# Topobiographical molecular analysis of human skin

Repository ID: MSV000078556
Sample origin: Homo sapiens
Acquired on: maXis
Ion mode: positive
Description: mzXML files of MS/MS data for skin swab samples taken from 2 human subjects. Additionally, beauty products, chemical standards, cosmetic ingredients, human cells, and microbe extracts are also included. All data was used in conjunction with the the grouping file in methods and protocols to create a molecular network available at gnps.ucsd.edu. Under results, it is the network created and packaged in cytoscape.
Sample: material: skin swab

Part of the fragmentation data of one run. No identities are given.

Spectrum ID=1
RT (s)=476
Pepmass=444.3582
mass/charge | INTENSITY
115.0733 | 0.11
115.1103 | 0.65
117.0902 | 0.59
119.0935 | 0.12
173.1532 | 0.71
174.1549 | 0.17
175.1312 | 1.00
204.1543 | 0.12
231.1956 | 0.26
233.1727 | 0.66
234.1756 | 0.23
235.1822 | 0.12
291.2144 | 0.49
292.2194 | 0.09
309.2351 | 0.11
349.2538 | 0.31
350.2673 | 0.10
367.2597 | 0.09
$$$$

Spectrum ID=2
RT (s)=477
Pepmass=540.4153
mass/charge | INTENSITY
99.0811 | 0.09
115.0751 | 0.09
157.1213 | 0.20
215.1622 | 0.08
233.1786 | 0.11
290.7225 | 0.09
319.7459 | 0.08
337.0911 | 0.09
389.2866 | 0.10
531.8975 | 0.86
532.4027 | 0.28
532.8930 | 0.23
533.3989 | 0.09
534.3802 | 0.30
534.8760 | 0.15
538.3826 | 0.11
538.4269 | 0.11
540.4089 | 1.00
$$$$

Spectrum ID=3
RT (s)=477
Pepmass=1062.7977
mass/charge | INTENSITY
141.1090 | 0.02
157.1222 | 0.05
159.1447 | 0.03
233.1712 | 0.03
273.2047 | 0.04
331.2615 | 0.04
390.2849 | 0.03
401.9777 | 0.03
425.3190 | 0.03
465.3475 | 0.03
529.2748 | 0.04
564.4048 | 0.03
608.2053 | 0.03
910.6547 | 0.03
1007.3891 | 0.03
1025.6819 | 0.02
1045.7565 | 0.06
1062.7931 | 1.00
$$$$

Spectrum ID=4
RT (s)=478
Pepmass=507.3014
mass/charge | INTENSITY
116.0882 | 0.07
159.1021 | 0.07
164.9478 | 0.06
166.0963 | 0.06
177.1143 | 0.08
191.0413 | 0.06
216.9308 | 0.08
247.0360 | 0.06
299.1887 | 0.06
307.2655 | 0.06
342.3018 | 0.06
359.2040 | 0.06
362.2223 | 0.07
389.1703 | 0.06
407.3634 | 0.06
427.3387 | 1.00
428.3423 | 0.32
467.8040 | 0.13
$$$$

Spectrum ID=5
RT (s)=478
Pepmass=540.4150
mass/charge | INTENSITY
115.0745 | 0.11
117.0909 | 0.09
157.1208 | 0.32
175.1310 | 0.05
206.1401 | 0.08
215.1636 | 0.13
233.1735 | 0.12
264.1842 | 0.10
273.2027 | 0.07
290.7199 | 0.10
531.8961 | 0.80
532.3995 | 0.51
532.8990 | 0.10
533.3981 | 0.06
534.3739 | 0.32
534.8733 | 0.08
535.3719 | 0.10
540.4088 | 1.00
$$$$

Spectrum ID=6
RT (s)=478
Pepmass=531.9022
mass/charge | INTENSITY
117.0896 | 0.16
157.1214 | 0.62
177.1222 | 0.17
215.1635 | 0.46
233.1710 | 0.45
235.1569 | 0.15
249.1655 | 0.14
262.2046 | 0.14
264.1800 | 0.16
273.2047 | 0.19
291.2262 | 0.20
293.2006 | 0.17
320.2445 | 0.13
450.4117 | 0.19
529.2770 | 1.00
529.4052 | 0.62
530.2768 | 0.49
531.8969 | 0.73
$$$$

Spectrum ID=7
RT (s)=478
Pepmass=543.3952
mass/charge | INTENSITY
117.0897 | 0.15
157.1203 | 0.44
206.1397 | 0.19
215.1620 | 0.20
233.1727 | 0.17
319.7451 | 0.12
322.2179 | 0.16
331.2489 | 0.12
531.8950 | 0.62
532.3992 | 0.67
532.8972 | 0.36
534.3708 | 0.45
534.8752 | 0.29
535.3798 | 0.26
540.4115 | 0.58
540.9125 | 0.75
541.4092 | 0.29
543.3895 | 1.00
$$$$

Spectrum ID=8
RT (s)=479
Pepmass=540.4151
mass/charge | INTENSITY
115.0731 | 0.08
117.0889 | 0.06
157.1212 | 0.38
206.1367 | 0.07
215.1633 | 0.14
233.1753 | 0.12
235.1601 | 0.07
264.1806 | 0.10
273.2076 | 0.05
290.7226 | 0.07
293.1996 | 0.05
319.7420 | 0.07
531.8960 | 0.72
532.3978 | 0.51
532.8986 | 0.12
534.3729 | 0.28
534.8743 | 0.17
540.4089 | 1.00
$$$$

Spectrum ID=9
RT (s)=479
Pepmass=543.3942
mass/charge | INTENSITY
157.1211 | 0.26
215.1631 | 0.13
233.1731 | 0.12
235.1590 | 0.14
264.1785 | 0.11
293.1960 | 0.08
319.7407 | 0.08
322.7263 | 0.08
531.8963 | 0.53
532.3975 | 0.47
532.9029 | 0.18
534.3737 | 0.27
534.8747 | 0.25
535.3771 | 0.13
540.4119 | 0.58
540.9119 | 0.70
541.4099 | 0.15
543.3905 | 1.00
$$$$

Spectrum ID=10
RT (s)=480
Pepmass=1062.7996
mass/charge | INTENSITY
111.0836 | 0.02
141.1122 | 0.04
157.1188 | 0.04
215.1596 | 0.03
231.1657 | 0.02
274.2146 | 0.02
291.2092 | 0.03
389.2845 | 0.03
427.3395 | 0.02
462.3415 | 0.02
505.3750 | 0.02
529.2814 | 0.04
904.9597 | 0.02
919.5638 | 0.02
1032.8265 | 0.02
1045.7660 | 0.03
1046.7776 | 0.03
1062.7848 | 1.00
$$$$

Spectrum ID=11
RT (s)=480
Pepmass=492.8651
mass/charge | INTENSITY
173.1529 | 0.72
174.1558 | 0.19
231.1948 | 0.33
243.1754 | 0.23
272.1930 | 0.28
289.2349 | 0.18
298.7391 | 0.23
347.2817 | 0.18
359.2627 | 0.19
481.8706 | 0.87
482.3716 | 0.72
482.8728 | 0.50
484.3450 | 1.00
484.8462 | 0.63
485.3520 | 0.18
490.3829 | 0.34
490.8830 | 0.18
492.8607 | 0.93
$$$$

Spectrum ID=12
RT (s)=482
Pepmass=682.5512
mass/charge | INTENSITY
133.0834 | 0.04
139.1510 | 0.04
151.0927 | 0.04
177.1122 | 0.05
309.1919 | 0.06
311.1984 | 0.07
312.2022 | 0.04
315.7144 | 0.04
337.1169 | 0.05
339.3333 | 0.06
365.1294 | 0.12
367.1425 | 0.04
383.3491 | 0.05
665.5206 | 0.36
666.5248 | 0.16
667.5278 | 0.05
679.4586 | 0.05
682.5457 | 1.00
$$$$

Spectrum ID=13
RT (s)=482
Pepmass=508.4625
mass/charge | INTENSITY
133.0840 | 0.13
167.0686 | 0.08
173.1515 | 0.14
201.1550 | 0.07
232.1217 | 0.08
247.1233 | 0.07
311.2860 | 0.08
427.3376 | 1.00
427.3932 | 0.08
428.3401 | 0.26
428.3819 | 0.07
429.3391 | 0.08
449.7991 | 0.07
463.3969 | 0.35
464.4055 | 0.10
465.3884 | 0.08
483.7662 | 0.08
508.4581 | 0.78
$$$$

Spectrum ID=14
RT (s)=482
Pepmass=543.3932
mass/charge | INTENSITY
99.0763 | 0.16
157.1218 | 0.70
215.1618 | 0.29
233.1746 | 0.20
235.1557 | 0.21
243.1792 | 0.20
293.2080 | 0.18
322.2219 | 0.18
466.4092 | 0.24
531.8965 | 0.43
532.3983 | 0.57
532.9055 | 0.37
534.3773 | 0.34
534.8735 | 0.50
540.4096 | 0.47
540.9123 | 0.63
541.4072 | 0.41
543.3875 | 1.00
$$$$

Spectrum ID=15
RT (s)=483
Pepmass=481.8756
mass/charge | INTENSITY
115.1109 | 0.40
117.0906 | 0.31
173.1530 | 1.00
175.1326 | 0.30
214.1545 | 0.23
231.1956 | 0.53
233.1736 | 0.35
241.1975 | 0.13
243.1758 | 0.11
269.7177 | 0.34
270.2214 | 0.13
289.2369 | 0.21
298.7404 | 0.15
299.2418 | 0.16
347.2774 | 0.15
405.3216 | 0.21
463.3982 | 0.47
481.8691 | 0.78
$$$$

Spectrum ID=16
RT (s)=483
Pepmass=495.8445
mass/charge | INTENSITY
115.1108 | 0.21
117.0893 | 0.10
173.1526 | 0.34
185.1319 | 0.14
214.1535 | 0.33
231.1936 | 0.13
243.1743 | 0.27
272.1960 | 0.21
272.6974 | 0.11
301.2174 | 0.14
330.2373 | 0.10
484.3481 | 0.89
484.8486 | 0.76
485.3521 | 0.21
492.8608 | 0.86
493.3619 | 1.00
493.8627 | 0.45
495.8410 | 0.97
$$$$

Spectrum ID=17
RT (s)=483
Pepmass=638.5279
mass/charge | INTENSITY
93.0691 | 0.09
109.1018 | 0.07
173.1531 | 0.08
177.1119 | 0.14
221.1395 | 0.10
261.0600 | 0.08
310.1856 | 0.08
339.3273 | 0.15
371.2306 | 0.15
372.2304 | 0.08
383.3597 | 0.12
559.4248 | 0.09
579.9072 | 0.08
588.3594 | 0.08
621.4942 | 0.57
622.4932 | 0.16
623.5000 | 0.17
638.5199 | 1.00
$$$$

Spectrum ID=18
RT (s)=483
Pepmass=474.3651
mass/charge | INTENSITY
115.0734 | 0.19
115.1104 | 0.22
116.1142 | 0.04
117.0901 | 1.00
118.0944 | 0.11
166.1253 | 0.05
173.1172 | 0.05
173.1520 | 0.23
174.1501 | 0.05
175.1314 | 0.68
176.1339 | 0.26
231.1934 | 0.06
233.1726 | 0.35
234.1782 | 0.07
291.2167 | 0.20
349.2611 | 0.05
471.3677 | 0.06
472.3639 | 0.04
$$$$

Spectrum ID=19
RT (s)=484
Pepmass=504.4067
mass/charge | INTENSITY
115.1084 | 0.34
173.1527 | 0.40
233.1741 | 0.31
249.0608 | 0.29
289.2461 | 0.25
328.1891 | 0.23
427.3442 | 0.35
465.8020 | 0.22
482.3701 | 0.23
492.3345 | 0.21
493.3419 | 0.29
495.8801 | 0.63
496.3828 | 0.34
496.8859 | 0.34
501.3204 | 0.66
501.8186 | 0.61
502.3172 | 1.00
502.8213 | 0.61
$$$$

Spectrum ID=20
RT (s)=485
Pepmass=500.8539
mass/charge | INTENSITY
115.1122 | 0.15
173.1541 | 0.43
193.0224 | 0.23
231.1988 | 0.28
233.0739 | 0.15
233.1733 | 0.15
247.0475 | 0.26
251.1609 | 0.29
252.1524 | 0.16
305.0873 | 0.21
307.1080 | 0.20
423.1848 | 0.20
477.8070 | 0.16
492.3344 | 0.83
492.8349 | 0.31
493.3479 | 0.51
493.8324 | 0.26
500.8496 | 1.00
$$$$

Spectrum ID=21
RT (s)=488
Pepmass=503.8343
mass/charge | INTENSITY
117.0885 | 0.17
233.1720 | 0.15
249.0634 | 0.25
251.1631 | 0.27
309.7092 | 0.21
347.1292 | 0.17
365.1462 | 0.17
405.3241 | 0.22
406.3214 | 0.15
489.4153 | 0.18
492.3337 | 0.69
492.8386 | 0.59
493.3441 | 0.32
495.8853 | 0.61
500.8449 | 0.36
501.3152 | 0.60
501.8217 | 0.60
502.3137 | 1.00
$$$$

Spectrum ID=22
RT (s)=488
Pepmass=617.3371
mass/charge | INTENSITY
129.9687 | 0.11
173.1532 | 0.09
206.1368 | 0.08
222.1473 | 0.10
239.0761 | 0.08
251.1902 | 0.09
269.1980 | 0.09
287.1529 | 0.11
307.1429 | 0.09
337.1007 | 0.09
361.2649 | 0.08
405.2882 | 0.08
497.3805 | 0.17
498.3763 | 0.09
537.4222 | 0.11
538.4625 | 0.13
599.4348 | 0.09
617.3296 | 1.00
$$$$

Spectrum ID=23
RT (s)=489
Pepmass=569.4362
mass/charge | INTENSITY
157.1199 | 0.20
158.1268 | 0.06
215.1644 | 0.13
233.1748 | 0.07
235.1612 | 0.07
261.7051 | 0.11
273.2032 | 0.09
290.7216 | 0.17
493.4071 | 0.11
560.9158 | 0.34
561.4197 | 0.26
561.9193 | 0.13
562.9363 | 0.06
563.3939 | 0.14
563.8997 | 0.07
564.4017 | 0.08
567.4089 | 0.08
569.4313 | 1.00
$$$$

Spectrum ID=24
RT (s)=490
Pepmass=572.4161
mass/charge | INTENSITY
157.1202 | 0.27
158.1263 | 0.12
215.1635 | 0.12
233.1794 | 0.16
235.1582 | 0.15
273.2060 | 0.10
493.4099 | 0.17
494.4153 | 0.10
560.9177 | 0.62
561.4186 | 0.50
561.9175 | 0.42
562.4243 | 0.12
563.3926 | 0.28
563.8940 | 0.21
569.4283 | 0.68
569.9361 | 0.56
570.4364 | 0.39
572.4086 | 1.00
$$$$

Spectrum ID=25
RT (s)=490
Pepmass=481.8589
mass/charge | INTENSITY
115.1100 | 0.28
117.0907 | 0.26
173.1527 | 1.00
175.1318 | 0.19
214.1530 | 0.25
231.1946 | 0.49
232.1900 | 0.11
233.1726 | 0.23
241.2010 | 0.11
243.1730 | 0.20
269.7177 | 0.22
270.2196 | 0.14
289.2364 | 0.22
298.7387 | 0.23
327.7590 | 0.16
347.2751 | 0.15
405.3185 | 0.16
463.3626 | 0.16
$$$$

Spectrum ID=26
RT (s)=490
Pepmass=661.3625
mass/charge | INTENSITY
143.1070 | 0.05
195.0649 | 0.04
255.2683 | 0.05
265.1017 | 0.06
270.8511 | 0.04
272.6997 | 0.06
287.1403 | 0.04
341.7496 | 0.05
357.2854 | 0.05
359.1971 | 0.05
386.3155 | 0.06
475.8442 | 0.05
501.3799 | 0.04
541.4091 | 0.15
542.4089 | 0.15
543.4168 | 0.06
581.3950 | 0.10
661.3547 | 1.00
$$$$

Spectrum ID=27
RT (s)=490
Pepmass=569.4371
mass/charge | INTENSITY
115.0749 | 0.07
117.0898 | 0.10
157.1208 | 0.25
215.1642 | 0.11
233.1752 | 0.09
290.7250 | 0.08
291.2217 | 0.11
319.7390 | 0.07
348.7621 | 0.05
349.2582 | 0.05
560.9189 | 0.50
561.4171 | 0.28
561.9193 | 0.16
562.4240 | 0.06
563.3944 | 0.23
563.8958 | 0.07
567.3961 | 0.09
569.4312 | 1.00
$$$$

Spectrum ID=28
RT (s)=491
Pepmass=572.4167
mass/charge | INTENSITY
99.0798 | 0.09
115.0739 | 0.09
157.1216 | 0.22
175.1322 | 0.08
215.1646 | 0.11
233.1735 | 0.10
235.1569 | 0.08
264.1769 | 0.09
493.4153 | 0.07
560.9180 | 0.51
561.4171 | 0.55
561.9193 | 0.09
563.3906 | 0.25
563.8936 | 0.24
569.4291 | 0.62
569.9318 | 0.91
570.4319 | 0.37
572.4092 | 1.00
$$$$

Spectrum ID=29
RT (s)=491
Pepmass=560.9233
mass/charge | INTENSITY
157.1217 | 0.66
158.1242 | 0.16
175.1309 | 0.20
206.1354 | 0.16
215.1623 | 0.17
216.1660 | 0.15
233.1732 | 0.27
235.1582 | 0.12
253.1857 | 0.12
262.2048 | 0.20
290.7227 | 0.19
293.7027 | 0.13
319.7426 | 0.36
331.2494 | 0.14
389.2931 | 0.14
435.8309 | 0.13
559.4182 | 0.43
560.9158 | 1.00
$$$$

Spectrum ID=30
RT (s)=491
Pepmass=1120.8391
mass/charge | INTENSITY
157.1223 | 0.06
159.1370 | 0.03
217.0828 | 0.04
291.2191 | 0.03
311.0755 | 0.04
331.2466 | 0.03
337.0907 | 0.04
373.1169 | 0.04
389.2757 | 0.04
424.2039 | 0.03
617.3243 | 0.05
664.3494 | 0.03
710.0141 | 0.03
877.8679 | 0.03
1019.3242 | 0.03
1073.4259 | 0.03
1103.7982 | 0.05
1120.8301 | 1.00
$$$$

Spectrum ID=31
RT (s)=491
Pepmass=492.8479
mass/charge | INTENSITY
115.1102 | 0.40
117.0896 | 0.20
173.1516 | 0.62
214.1526 | 0.29
231.1935 | 0.13
233.1731 | 0.24
243.1744 | 0.24
269.7182 | 0.16
298.7371 | 0.14
299.2411 | 0.13
481.8689 | 0.86
482.3707 | 0.62
482.8756 | 0.29
484.3481 | 1.00
484.8477 | 0.82
485.3497 | 0.22
490.3840 | 0.36
490.8804 | 0.21
$$$$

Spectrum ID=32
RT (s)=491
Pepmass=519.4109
mass/charge | INTENSITY
115.1116 | 0.15
117.0905 | 0.14
173.1531 | 0.17
233.1725 | 0.13
243.1747 | 0.16
269.7146 | 0.09
272.2043 | 0.15
289.2284 | 0.11
298.7393 | 0.25
327.7570 | 0.26
347.2739 | 0.11
510.8920 | 1.00
511.3904 | 0.75
511.8914 | 0.19
512.3892 | 0.11
513.3687 | 0.34
513.8685 | 0.25
514.3805 | 0.16
$$$$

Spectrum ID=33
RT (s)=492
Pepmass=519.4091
mass/charge | INTENSITY
115.1124 | 0.33
117.0899 | 0.22
173.1526 | 0.28
214.1565 | 0.12
231.1933 | 0.18
233.1725 | 0.23
269.7177 | 0.17
272.1948 | 0.11
298.7402 | 0.14
299.2397 | 0.14
327.7553 | 0.14
510.8892 | 1.00
511.3918 | 0.52
511.8949 | 0.26
512.3945 | 0.12
513.3703 | 0.22
513.8708 | 0.15
519.4042 | 0.82
$$$$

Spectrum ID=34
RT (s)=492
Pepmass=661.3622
mass/charge | INTENSITY
210.1166 | 0.03
213.0737 | 0.03
239.0839 | 0.07
243.1104 | 0.03
249.1778 | 0.03
265.1041 | 0.03
289.2445 | 0.03
319.2215 | 0.03
371.2322 | 0.03
409.3251 | 0.03
426.3073 | 0.03
541.4055 | 0.18
542.4204 | 0.11
557.3998 | 0.05
580.3478 | 0.03
581.4606 | 0.04
582.4923 | 0.07
661.3539 | 1.00
$$$$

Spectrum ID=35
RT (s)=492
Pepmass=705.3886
mass/charge | INTENSITY
215.1392 | 0.03
239.0855 | 0.03
265.1004 | 0.04
365.1328 | 0.10
366.1786 | 0.03
409.3372 | 0.03
415.2532 | 0.03
582.4878 | 0.03
585.4311 | 0.29
586.4340 | 0.07
587.4363 | 0.03
605.4629 | 0.03
617.3260 | 0.03
617.5070 | 0.02
625.5117 | 0.03
626.5153 | 0.03
703.5325 | 0.03
705.3824 | 1.00
$$$$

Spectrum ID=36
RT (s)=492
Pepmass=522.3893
mass/charge | INTENSITY
115.1107 | 0.18
117.0902 | 0.18
173.1521 | 0.55
214.1533 | 0.20
231.1924 | 0.24
269.7150 | 0.22
270.2165 | 0.15
272.1938 | 0.24
301.2204 | 0.24
510.8928 | 0.64
511.3914 | 0.71
511.8913 | 0.23
513.3697 | 0.51
513.8691 | 0.27
519.4055 | 0.66
519.9059 | 0.55
520.4072 | 0.35
522.3829 | 1.00
$$$$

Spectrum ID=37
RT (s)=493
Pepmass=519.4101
mass/charge | INTENSITY
115.1107 | 0.20
117.0897 | 0.12
173.1527 | 0.42
175.1315 | 0.09
214.1525 | 0.12
231.1931 | 0.16
233.1729 | 0.11
243.1722 | 0.08
269.7161 | 0.17
298.7376 | 0.11
299.2396 | 0.07
327.7595 | 0.09
510.8904 | 1.00
511.3925 | 0.45
511.8936 | 0.15
513.3695 | 0.33
513.8683 | 0.24
519.4041 | 0.70
$$$$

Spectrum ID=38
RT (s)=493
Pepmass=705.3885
mass/charge | INTENSITY
142.9357 | 0.03
151.0333 | 0.03
235.0691 | 0.02
252.1491 | 0.02
265.1038 | 0.04
287.1416 | 0.03
309.1193 | 0.05
327.1391 | 0.03
365.1305 | 0.09
585.4281 | 0.20
586.4365 | 0.05
601.4210 | 0.04
603.4478 | 0.03
604.4527 | 0.02
625.4808 | 0.04
626.5054 | 0.02
703.4722 | 0.03
705.3802 | 1.00
$$$$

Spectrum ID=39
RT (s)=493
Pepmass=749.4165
mass/charge | INTENSITY
115.1087 | 0.05
117.0930 | 0.05
173.1520 | 0.11
174.1619 | 0.09
175.1256 | 0.05
287.1450 | 0.05
289.2319 | 0.09
298.7341 | 0.07
299.2383 | 0.07
309.1308 | 0.05
629.4568 | 0.26
630.4644 | 0.06
645.4544 | 0.05
648.4722 | 0.08
649.4774 | 0.06
661.3574 | 0.06
743.5736 | 0.10
749.4061 | 1.00
$$$$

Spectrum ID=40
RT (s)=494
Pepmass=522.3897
mass/charge | INTENSITY
115.1106 | 0.21
117.0905 | 0.17
173.1523 | 0.48
214.1536 | 0.14
231.1943 | 0.17
243.1749 | 0.13
269.7171 | 0.16
272.1966 | 0.19
510.8909 | 0.72
511.3927 | 0.66
511.8939 | 0.26
513.3690 | 0.58
513.8688 | 0.35
514.3687 | 0.15
519.4045 | 0.55
519.9053 | 0.64
520.4038 | 0.21
522.3843 | 1.00
$$$$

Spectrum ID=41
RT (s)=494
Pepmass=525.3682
mass/charge | INTENSITY
115.1105 | 0.15
117.0900 | 0.08
173.1521 | 0.20
214.1533 | 0.18
231.1938 | 0.08
243.1740 | 0.21
272.1960 | 0.16
272.6997 | 0.11
301.2143 | 0.09
513.3688 | 0.21
513.8714 | 0.35
514.3716 | 0.29
514.8725 | 0.13
521.8843 | 0.68
522.3828 | 1.00
522.8840 | 0.52
523.3853 | 0.19
525.3646 | 0.43
$$$$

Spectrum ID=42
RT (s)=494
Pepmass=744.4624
mass/charge | INTENSITY
119.0956 | 0.09
159.1404 | 0.11
173.1504 | 0.20
185.1329 | 0.09
214.1664 | 0.10
243.1687 | 0.25
272.1900 | 0.10
301.2243 | 0.09
309.1710 | 0.09
347.2927 | 0.11
524.3963 | 0.09
600.3655 | 0.09
629.4577 | 0.28
647.4695 | 1.00
648.4754 | 0.46
649.4767 | 0.19
663.4290 | 0.09
742.5753 | 0.13
$$$$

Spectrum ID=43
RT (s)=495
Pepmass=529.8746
mass/charge | INTENSITY
115.1119 | 0.20
117.0907 | 0.44
173.1516 | 0.25
231.1906 | 0.23
232.1946 | 0.17
251.1643 | 0.21
271.1265 | 0.14
280.1838 | 0.26
347.2805 | 0.16
423.1865 | 0.18
521.3575 | 1.00
521.8577 | 0.34
522.3533 | 0.17
522.8604 | 0.22
523.3680 | 0.16
524.9101 | 0.24
525.4094 | 0.15
529.8673 | 0.84
$$$$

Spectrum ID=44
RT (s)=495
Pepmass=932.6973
mass/charge | INTENSITY
115.1112 | 0.07
173.1525 | 0.03
174.1553 | 0.04
231.1939 | 0.04
237.1069 | 0.03
348.3051 | 0.03
387.0355 | 0.04
705.4026 | 0.04
749.4279 | 0.02
793.4341 | 0.04
794.4385 | 0.03
798.9813 | 0.04
889.5294 | 0.04
891.6409 | 0.05
932.6879 | 1.00
$$$$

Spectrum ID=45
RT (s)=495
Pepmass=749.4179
mass/charge | INTENSITY
115.1134 | 0.08
117.0885 | 0.08
173.1524 | 0.24
186.1215 | 0.06
214.1569 | 0.09
243.1158 | 0.08
269.7158 | 0.12
298.7327 | 0.09
309.1257 | 0.06
327.7607 | 0.09
405.3094 | 0.09
629.4601 | 0.33
630.4636 | 0.14
648.4713 | 0.08
649.4783 | 0.08
669.5085 | 0.06
743.0708 | 0.09
749.4092 | 1.00
$$$$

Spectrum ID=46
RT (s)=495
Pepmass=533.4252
mass/charge | INTENSITY
173.1526 | 0.23
231.2001 | 0.10
233.1728 | 0.10
289.2367 | 0.14
291.2315 | 0.12
363.1271 | 0.10
405.3186 | 0.10
521.3494 | 0.22
521.8562 | 0.34
522.3560 | 0.12
524.9081 | 0.34
525.4098 | 0.35
529.8691 | 0.12
530.3483 | 0.15
530.8611 | 0.31
531.3448 | 0.22
531.8381 | 0.12
533.4200 | 1.00
$$$$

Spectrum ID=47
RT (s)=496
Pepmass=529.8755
mass/charge | INTENSITY
117.0909 | 0.15
173.1522 | 0.39
174.1526 | 0.10
231.1916 | 0.11
249.0591 | 0.08
251.1590 | 0.11
289.1385 | 0.08
289.2297 | 0.11
329.1706 | 0.09
338.2251 | 0.10
405.3163 | 0.15
423.1856 | 0.14
518.9062 | 0.09
521.3543 | 0.82
521.8590 | 0.54
522.3558 | 0.43
524.9083 | 0.15
529.8690 | 1.00
$$$$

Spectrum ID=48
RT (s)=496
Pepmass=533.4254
mass/charge | INTENSITY
115.1136 | 0.23
173.1518 | 0.42
251.1639 | 0.18
280.1812 | 0.23
513.3804 | 0.21
521.3556 | 0.24
521.8580 | 0.44
522.3581 | 0.39
522.8527 | 0.33
524.9073 | 0.46
525.4011 | 0.34
529.8732 | 0.27
530.3672 | 0.81
530.8488 | 0.55
530.8665 | 0.53
531.3434 | 0.29
531.8384 | 0.51
533.4175 | 1.00
$$$$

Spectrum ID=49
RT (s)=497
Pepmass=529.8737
mass/charge | INTENSITY
115.1126 | 0.10
173.1521 | 0.42
175.1303 | 0.06
231.1945 | 0.14
251.1632 | 0.11
280.1795 | 0.20
289.2345 | 0.15
309.2074 | 0.13
347.2757 | 0.07
348.2844 | 0.06
365.1484 | 0.08
521.3563 | 0.71
521.8599 | 0.45
522.3602 | 0.23
522.8593 | 0.09
524.9060 | 0.13
525.4103 | 0.07
529.8684 | 1.00
$$$$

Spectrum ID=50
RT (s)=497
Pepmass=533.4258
mass/charge | INTENSITY
115.1108 | 0.12
117.0893 | 0.09
173.1519 | 0.22
280.1854 | 0.07
307.1065 | 0.07
365.1468 | 0.07
521.3639 | 0.19
521.8619 | 0.18
522.8601 | 0.12
524.9127 | 0.38
525.4072 | 0.22
529.8641 | 0.12
530.3449 | 0.22
530.3630 | 0.31
530.8469 | 0.30
531.3354 | 0.33
531.8364 | 0.23
533.4203 | 1.00
$$$$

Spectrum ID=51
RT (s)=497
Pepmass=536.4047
mass/charge | INTENSITY
115.1123 | 0.11
117.0897 | 0.29
173.1525 | 0.29
231.1948 | 0.14
233.1787 | 0.10
300.2281 | 0.10
510.8874 | 0.22
511.3817 | 0.16
524.9098 | 0.20
525.4128 | 0.23
532.8533 | 0.33
533.3538 | 0.24
533.4214 | 0.63
533.8586 | 0.21
533.9182 | 1.00
534.3364 | 0.11
534.4243 | 0.59
536.4017 | 0.91
$$$$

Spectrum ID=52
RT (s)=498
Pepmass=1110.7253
mass/charge | INTENSITY
197.0091 | 0.03
233.0467 | 0.03
249.0399 | 0.04
250.0701 | 0.05
271.1593 | 0.04
357.8914 | 0.03
410.1666 | 0.04
526.3699 | 0.04
625.3184 | 0.04
804.2503 | 0.04
853.5635 | 0.04
1025.7302 | 1.00
1026.7323 | 0.73
1027.7375 | 0.25
1028.7404 | 0.07
1029.7448 | 0.04
1108.7850 | 0.06
1110.7112 | 0.49
$$$$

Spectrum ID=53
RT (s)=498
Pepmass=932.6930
mass/charge | INTENSITY
173.1541 | 0.06
285.1980 | 0.07
289.2299 | 0.07
323.0125 | 0.07
347.2821 | 0.08
493.9031 | 0.08
524.3283 | 0.07
793.4243 | 0.08
848.5407 | 0.09
865.2612 | 0.07
891.6285 | 0.13
894.9042 | 0.10
932.6911 | 1.00
$$$$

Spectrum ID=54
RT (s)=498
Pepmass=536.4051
mass/charge | INTENSITY
115.1141 | 0.07
117.0878 | 0.07
173.1528 | 0.10
176.1337 | 0.05
231.1962 | 0.07
233.1677 | 0.15
510.8879 | 0.08
521.4193 | 0.07
524.9052 | 0.09
525.4031 | 0.08
525.9166 | 0.09
532.8471 | 0.14
533.3486 | 0.18
533.4184 | 0.29
533.8503 | 0.09
533.9209 | 0.32
534.4242 | 0.16
536.3978 | 1.00
$$$$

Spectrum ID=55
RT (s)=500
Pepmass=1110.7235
mass/charge | INTENSITY
173.1568 | 0.05
254.1799 | 0.04
295.1493 | 0.04
299.1778 | 0.04
429.7663 | 0.05
434.8176 | 0.05
441.3174 | 0.04
524.3574 | 0.04
524.8602 | 0.04
574.3663 | 0.04
792.4241 | 0.04
1023.4347 | 0.05
1025.7345 | 1.00
1026.7373 | 0.55
1027.7311 | 0.25
1028.7341 | 0.05
1061.6482 | 0.07
1110.7083 | 0.74
$$$$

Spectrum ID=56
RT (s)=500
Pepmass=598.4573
mass/charge | INTENSITY
115.0729 | 0.08
117.0912 | 0.12
157.1214 | 0.26
159.1372 | 0.07
175.1346 | 0.09
215.1665 | 0.06
264.1799 | 0.08
331.2444 | 0.07
524.8602 | 0.08
589.9367 | 0.39
590.4420 | 0.22
590.9507 | 0.12
592.4183 | 0.23
595.9185 | 0.19
596.4228 | 0.13
596.4728 | 0.07
596.5073 | 0.12
598.4511 | 1.00
$$$$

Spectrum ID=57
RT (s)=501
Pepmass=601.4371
mass/charge | INTENSITY
117.0900 | 0.11
157.1205 | 0.17
215.1633 | 0.16
233.1784 | 0.14
235.1608 | 0.15
264.1807 | 0.15
487.3179 | 0.11
524.3601 | 0.28
525.3575 | 0.19
589.9390 | 0.34
590.4406 | 0.20
590.9376 | 0.21
591.4361 | 0.12
592.4178 | 0.11
598.4517 | 0.84
598.9557 | 1.00
599.4482 | 0.52
601.4313 | 0.94
$$$$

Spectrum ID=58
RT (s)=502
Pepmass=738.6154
mass/charge | INTENSITY
144.9299 | 0.04
145.1207 | 1.00
146.1258 | 0.10
217.1781 | 0.28
270.2201 | 0.04
289.2366 | 0.41
290.2377 | 0.13
361.2944 | 0.16
362.2913 | 0.07
433.3484 | 0.14
434.3488 | 0.05
505.4160 | 0.09
506.4132 | 0.06
600.7744 | 0.04
649.5167 | 0.07
721.5797 | 0.16
722.5911 | 0.10
738.6127 | 0.17
$$$$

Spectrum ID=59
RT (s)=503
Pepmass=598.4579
mass/charge | INTENSITY
115.0726 | 0.05
117.0910 | 0.06
157.1200 | 0.18
215.1637 | 0.08
233.1767 | 0.05
262.2078 | 0.04
290.7238 | 0.04
319.7448 | 0.04
589.9383 | 0.24
590.4401 | 0.23
590.9431 | 0.10
592.4185 | 0.08
592.9141 | 0.06
593.4213 | 0.03
595.9174 | 0.06
596.4178 | 0.04
596.5054 | 0.05
598.4512 | 1.00
$$$$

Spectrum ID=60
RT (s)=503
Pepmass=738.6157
mass/charge | INTENSITY
103.0514 | 0.03
145.1214 | 1.00
146.1239 | 0.15
156.9499 | 0.04
217.1784 | 0.39
218.1780 | 0.05
289.2351 | 0.60
290.2399 | 0.15
361.2923 | 0.16
362.3004 | 0.04
433.3495 | 0.24
505.4058 | 0.10
506.4073 | 0.04
577.4637 | 0.08
721.5718 | 0.18
722.5748 | 0.08
723.5865 | 0.04
738.6066 | 0.30
$$$$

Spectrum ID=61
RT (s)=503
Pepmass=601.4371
mass/charge | INTENSITY
115.0735 | 0.10
157.1210 | 0.25
158.1230 | 0.07
206.1397 | 0.09
215.1614 | 0.14
233.1754 | 0.11
235.1602 | 0.05
264.1776 | 0.14
290.7221 | 0.06
589.9365 | 0.29
590.4346 | 0.35
590.9424 | 0.18
592.4140 | 0.15
592.9182 | 0.18
598.4503 | 0.90
598.9535 | 0.79
599.4541 | 0.57
601.4299 | 1.00
$$$$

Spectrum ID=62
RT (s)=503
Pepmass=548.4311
mass/charge | INTENSITY
115.1105 | 0.13
117.0893 | 0.11
173.1508 | 0.21
231.1956 | 0.07
243.1700 | 0.06
269.7215 | 0.05
272.1970 | 0.07
289.2335 | 0.06
298.7389 | 0.14
328.2607 | 0.09
510.8925 | 0.05
539.9094 | 0.75
540.4122 | 0.52
540.9120 | 0.15
541.4089 | 0.08
542.3930 | 0.14
542.8938 | 0.09
548.4230 | 1.00
$$$$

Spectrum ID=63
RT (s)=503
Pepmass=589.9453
mass/charge | INTENSITY
115.0736 | 0.27
157.1207 | 0.70
158.1239 | 0.25
159.1333 | 0.14
175.1295 | 0.21
206.1362 | 0.34
215.1649 | 0.46
233.1754 | 0.29
235.1593 | 0.15
264.1797 | 0.40
273.2036 | 0.17
290.7225 | 0.32
291.2202 | 0.20
319.7414 | 0.26
348.7708 | 0.18
406.3064 | 0.14
447.3249 | 0.19
589.9377 | 1.00
$$$$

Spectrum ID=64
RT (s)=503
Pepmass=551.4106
mass/charge | INTENSITY
115.1108 | 0.21
117.0898 | 0.20
173.1519 | 0.30
174.1548 | 0.14
185.1328 | 0.15
231.1929 | 0.22
243.1727 | 0.17
299.2396 | 0.15
301.2152 | 0.15
356.7769 | 0.15
539.9118 | 0.69
540.4148 | 0.91
540.9161 | 0.36
542.3915 | 0.53
542.8904 | 0.28
548.4221 | 0.94
548.9262 | 1.00
549.4293 | 0.60
$$$$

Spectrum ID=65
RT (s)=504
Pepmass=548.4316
mass/charge | INTENSITY
115.1105 | 0.10
117.0888 | 0.08
173.1523 | 0.20
231.1966 | 0.12
233.1733 | 0.07
243.1778 | 0.09
269.7186 | 0.14
270.2191 | 0.09
272.1962 | 0.07
289.2357 | 0.06
298.7404 | 0.09
327.7607 | 0.08
539.9114 | 0.76
540.4135 | 0.56
540.9145 | 0.21
542.3894 | 0.21
542.8936 | 0.10
548.4247 | 1.00
$$$$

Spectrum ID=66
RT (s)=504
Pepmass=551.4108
mass/charge | INTENSITY
115.1110 | 0.15
117.0902 | 0.19
173.1515 | 0.60
214.1527 | 0.14
231.1935 | 0.18
233.1729 | 0.14
243.1757 | 0.17
269.7193 | 0.20
301.2151 | 0.15
539.9117 | 1.00
540.4123 | 0.70
540.9128 | 0.31
541.4138 | 0.16
542.3902 | 0.45
542.8904 | 0.48
548.4230 | 0.72
548.9261 | 0.97
549.4286 | 0.54
$$$$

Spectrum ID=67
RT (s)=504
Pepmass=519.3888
mass/charge | INTENSITY
115.1112 | 0.20
117.0894 | 0.10
173.1527 | 0.38
214.1554 | 0.10
231.1928 | 0.13
233.1729 | 0.08
243.1748 | 0.13
269.7188 | 0.12
272.1966 | 0.06
298.7381 | 0.12
301.2178 | 0.06
510.8909 | 1.00
511.3920 | 0.54
511.8934 | 0.24
512.3938 | 0.07
513.3686 | 0.56
513.8706 | 0.23
514.3723 | 0.12
$$$$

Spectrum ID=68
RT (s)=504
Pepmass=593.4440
mass/charge | INTENSITY
115.0744 | 0.22
157.1210 | 0.56
173.1525 | 0.25
175.1302 | 0.20
177.1168 | 0.21
206.1375 | 0.25
215.1620 | 0.15
233.1752 | 0.25
262.2003 | 0.25
264.1813 | 0.20
290.7233 | 0.17
293.1967 | 0.15
322.2211 | 0.15
524.3716 | 0.19
589.9435 | 0.39
590.4360 | 0.23
590.9418 | 0.30
593.4403 | 1.00
$$$$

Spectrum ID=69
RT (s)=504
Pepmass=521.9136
mass/charge | INTENSITY
115.1106 | 0.11
117.0901 | 0.15
173.1524 | 0.32
214.1536 | 0.11
233.1743 | 0.10
243.1741 | 0.10
269.7193 | 0.22
272.1971 | 0.15
298.7392 | 0.11
510.8919 | 1.00
511.3926 | 0.47
511.8935 | 0.22
513.3680 | 0.91
513.8695 | 0.40
514.3699 | 0.14
519.4063 | 0.36
519.9062 | 0.14
520.4047 | 0.13
$$$$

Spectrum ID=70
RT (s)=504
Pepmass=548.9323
mass/charge | INTENSITY
115.1101 | 0.19
117.0895 | 0.12
173.1523 | 0.35
175.1297 | 0.09
231.1931 | 0.11
233.1735 | 0.09
243.1750 | 0.11
269.7188 | 0.16
298.7383 | 0.13
299.2421 | 0.09
539.9120 | 1.00
540.4133 | 0.60
540.9142 | 0.21
541.4178 | 0.09
542.3886 | 0.31
542.8898 | 0.19
543.3917 | 0.10
548.9271 | 0.96
$$$$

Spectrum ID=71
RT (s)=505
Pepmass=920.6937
mass/charge | INTENSITY
173.1539 | 0.17
229.9217 | 0.10
231.1919 | 0.16
238.9567 | 0.10
245.9326 | 0.10
250.9149 | 0.12
321.9305 | 0.17
357.9362 | 0.10
451.9614 | 0.10
453.9443 | 0.15
545.9637 | 0.16
565.9655 | 0.27
677.9738 | 0.30
678.9706 | 0.15
789.9934 | 0.24
893.6183 | 0.13
894.6089 | 0.13
920.6814 | 1.00
$$$$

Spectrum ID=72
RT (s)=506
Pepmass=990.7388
mass/charge | INTENSITY
173.1401 | 0.04
174.1631 | 0.04
175.1352 | 0.04
184.9893 | 0.04
231.1985 | 0.04
232.2005 | 0.03
233.1436 | 0.04
286.1185 | 0.04
341.7977 | 0.04
357.0904 | 0.04
391.8690 | 0.04
553.3672 | 0.03
575.3964 | 0.03
765.7169 | 0.04
949.6787 | 0.06
988.4336 | 0.04
988.5711 | 0.04
990.7268 | 1.00
$$$$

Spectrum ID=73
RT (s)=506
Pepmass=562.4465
mass/charge | INTENSITY
115.1113 | 0.09
173.1538 | 0.08
193.1409 | 0.06
233.1758 | 0.06
405.3167 | 0.05
539.9111 | 0.07
550.8751 | 0.05
551.3758 | 0.06
553.9229 | 0.27
554.4258 | 0.16
554.9288 | 0.06
555.9414 | 0.05
558.8920 | 0.17
559.3896 | 0.16
559.8905 | 0.18
560.3883 | 0.15
560.8712 | 0.05
562.4427 | 1.00
$$$$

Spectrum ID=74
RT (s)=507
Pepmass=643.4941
mass/charge | INTENSITY
118.0932 | 0.07
125.0948 | 0.07
131.1050 | 0.10
157.1220 | 0.07
175.1248 | 0.08
233.1786 | 0.12
269.7075 | 0.08
270.2204 | 0.07
379.0432 | 0.07
444.8459 | 0.08
553.3802 | 0.08
617.7791 | 0.08
634.9667 | 0.18
635.9853 | 0.14
636.8253 | 0.09
638.4722 | 0.08
641.9404 | 0.08
643.4872 | 1.00
$$$$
